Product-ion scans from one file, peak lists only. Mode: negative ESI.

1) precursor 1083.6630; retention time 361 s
152.9958 Th, 2 | 202.0788 Th, 3 | 279.2330 Th, 83 | 280.2365 Th, 4 | 504.3097 Th, 100 | 505.3170 Th, 6 | 564.3304 Th, 18

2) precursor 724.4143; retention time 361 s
115.0038 Th, 100

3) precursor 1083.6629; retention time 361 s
202.0788 Th, 2 | 242.0796 Th, 2 | 279.2328 Th, 94 | 280.2362 Th, 4 | 504.3095 Th, 100 | 505.3170 Th, 6 | 564.3305 Th, 90 | 565.3339 Th, 6 | 1023.6436 Th, 2 | 1083.6622 Th, 12

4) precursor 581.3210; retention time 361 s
61.9884 Th, 100 | 202.0788 Th, 6 | 279.2336 Th, 3 | 504.3100 Th, 4 | 581.3206 Th, 60

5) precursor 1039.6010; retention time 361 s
1039.6008 Th, 100

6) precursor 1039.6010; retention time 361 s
152.9961 Th, 53 | 171.0067 Th, 2 | 202.0788 Th, 2 | 279.2328 Th, 1 | 433.2362 Th, 28 | 434.2401 Th, 1 | 520.2686 Th, 100 | 521.2716 Th, 6 | 1039.6016 Th, 7

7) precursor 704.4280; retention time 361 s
202.0788 Th, 11 | 641.4312 Th, 6 | 704.4282 Th, 100

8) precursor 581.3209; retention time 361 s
61.9884 Th, 100 | 202.0788 Th, 5 | 279.2329 Th, 2 | 504.3080 Th, 2

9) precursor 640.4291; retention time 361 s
640.4293 Th, 100

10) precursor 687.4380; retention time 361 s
686.4347 Th, 100 | 687.4380 Th, 41

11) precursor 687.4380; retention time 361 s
115.0515 Th, 4 | 202.0788 Th, 6 | 228.1715 Th, 4 | 327.2039 Th, 8 | 328.2072 Th, 7 | 484.2781 Th, 25 | 485.2809 Th, 49 | 640.4298 Th, 5 | 641.4326 Th, 100 | 642.4339 Th, 4

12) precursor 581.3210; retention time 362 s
504.3089 Th, 1 | 526.3151 Th, 4 | 527.3186 Th, 1 | 554.3018 Th, 1 | 564.3309 Th, 100 | 565.3342 Th, 30 | 566.3367 Th, 6 | 581.3210 Th, 6

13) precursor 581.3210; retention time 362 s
61.9885 Th, 100 | 279.2332 Th, 4 | 504.3098 Th, 5 | 581.3213 Th, 56

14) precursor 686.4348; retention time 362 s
115.0514 Th, 5 | 202.0788 Th, 8 | 228.1714 Th, 6 | 327.2040 Th, 15 | 484.2777 Th, 72 | 640.4295 Th, 100 | 641.4319 Th, 9

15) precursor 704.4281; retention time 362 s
686.4348 Th, 100 | 687.4380 Th, 46 | 688.4405 Th, 12 | 689.4449 Th, 2 | 704.4281 Th, 72

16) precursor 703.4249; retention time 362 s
671.3989 Th, 100 | 672.4020 Th, 35 | 673.4043 Th, 8 | 674.4073 Th, 1 | 676.4063 Th, 4 | 677.4095 Th, 1 | 678.4033 Th, 1 | 686.4348 Th, 12 | 687.4380 Th, 6 | 688.4405 Th, 1 | 703.4249 Th, 24

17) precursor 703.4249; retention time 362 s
202.0788 Th, 2 | 484.2773 Th, 7 | 640.4287 Th, 7 | 703.4246 Th, 100

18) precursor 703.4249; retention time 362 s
202.0788 Th, 12 | 484.2767 Th, 5 | 640.4288 Th, 8 | 703.4249 Th, 100

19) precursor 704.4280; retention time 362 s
202.0788 Th, 100 | 485.2818 Th, 44

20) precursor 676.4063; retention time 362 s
671.3989 Th, 100 | 672.4020 Th, 38 | 673.4043 Th, 9 | 674.4076 Th, 2 | 676.4062 Th, 4

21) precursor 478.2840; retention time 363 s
476.2783 Th, 100 | 478.2841 Th, 5

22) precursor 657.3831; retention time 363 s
73.0434 Th, 5 | 202.0788 Th, 31 | 203.0831 Th, 4 | 476.2781 Th, 5 | 594.3879 Th, 14 | 621.3978 Th, 3 | 657.3832 Th, 100

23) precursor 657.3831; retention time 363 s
202.0788 Th, 100 | 203.0819 Th, 13 | 594.3880 Th, 60 | 621.4053 Th, 17 | 657.3823 Th, 14

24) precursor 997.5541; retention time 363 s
152.9958 Th, 100 | 171.0066 Th, 2 | 202.0788 Th, 6 | 279.2325 Th, 9 | 280.2360 Th, 5 | 433.2354 Th, 38 | 476.2776 Th, 6 | 477.2811 Th, 8 | 478.2846 Th, 3 | 520.2675 Th, 53 | 521.2715 Th, 3

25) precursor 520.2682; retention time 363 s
520.2682 Th, 100

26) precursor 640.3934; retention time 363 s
640.3934 Th, 100

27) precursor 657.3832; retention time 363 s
73.0433 Th, 5 | 202.0788 Th, 8 | 594.3874 Th, 12 | 611.4102 Th, 8 | 657.3821 Th, 100

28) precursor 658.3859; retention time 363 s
202.0788 Th, 11 | 327.2032 Th, 13 | 620.4031 Th, 68 | 622.4089 Th, 17 | 658.3802 Th, 100

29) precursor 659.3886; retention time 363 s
659.3879 Th, 100

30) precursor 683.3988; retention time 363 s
75.9341 Th, 5 | 88.9881 Th, 4 | 202.0788 Th, 12 | 341.2192 Th, 5 | 620.4030 Th, 13 | 683.3986 Th, 100

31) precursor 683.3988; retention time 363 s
163.9862 Th, 15 | 620.4031 Th, 15 | 683.4017 Th, 100

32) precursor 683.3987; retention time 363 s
202.0788 Th, 97 | 341.2191 Th, 51 | 620.4032 Th, 100

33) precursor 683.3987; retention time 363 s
163.9861 Th, 94 | 202.0788 Th, 100 | 620.4024 Th, 76

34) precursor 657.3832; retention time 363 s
476.2783 Th, 100 | 477.2816 Th, 26 | 478.2841 Th, 4 | 630.3641 Th, 2 | 640.3932 Th, 5 | 641.3962 Th, 2 | 657.3833 Th, 18

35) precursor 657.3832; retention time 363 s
202.0788 Th, 88 | 594.3873 Th, 77 | 611.4109 Th, 100

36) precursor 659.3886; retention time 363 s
89.0244 Th, 2 | 101.0245 Th, 3 | 113.0244 Th, 1 | 145.9630 Th, 3 | 161.0455 Th, 4 | 179.0560 Th, 5 | 181.0717 Th, 8 | 202.0788 Th, 16 | 203.0821 Th, 3 | 207.0510 Th, 2 | 225.0616 Th, 2 | 227.0772 Th, 1 | 427.2489 Th, 10 | 428.2523 Th, 3 | 429.2649 Th, 4 | 430.2679 Th, 1 | 476.2783 Th, 100 | 477.2816 Th, 26 | 478.2841 Th, 4 | 520.2682 Th, 25 | 521.2715 Th, 6 | 544.2657 Th, 1 | 564.3308 Th, 4 | 565.3337 Th, 1 | 595.2892 Th, 18 | 596.2925 Th, 6 | 608.4020 Th, 1 | 630.3641 Th, 2 | 640.3930 Th, 5 | 641.3963 Th, 2 | 644.3798 Th, 3 | 645.3835 Th, 1 | 654.4087 Th, 9 | 655.4119 Th, 3 | 657.3833 Th, 18 | 659.3888 Th, 2

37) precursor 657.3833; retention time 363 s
73.0434 Th, 5 | 202.0788 Th, 14 | 203.0823 Th, 2 | 341.2187 Th, 1 | 594.3868 Th, 14 | 621.4044 Th, 2 | 657.3829 Th, 100

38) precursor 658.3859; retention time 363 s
202.0788 Th, 11 | 327.2027 Th, 10 | 595.3917 Th, 6 | 620.4022 Th, 47 | 621.4034 Th, 5 | 622.4078 Th, 13 | 658.3805 Th, 100

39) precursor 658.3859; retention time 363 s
202.0788 Th, 11 | 595.3904 Th, 11 | 620.4027 Th, 12 | 658.3849 Th, 100

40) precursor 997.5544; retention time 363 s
520.2682 Th, 100 | 521.2715 Th, 26 | 522.2739 Th, 5 | 640.3934 Th, 22 | 641.3963 Th, 7 | 642.3986 Th, 2 | 997.5544 Th, 12
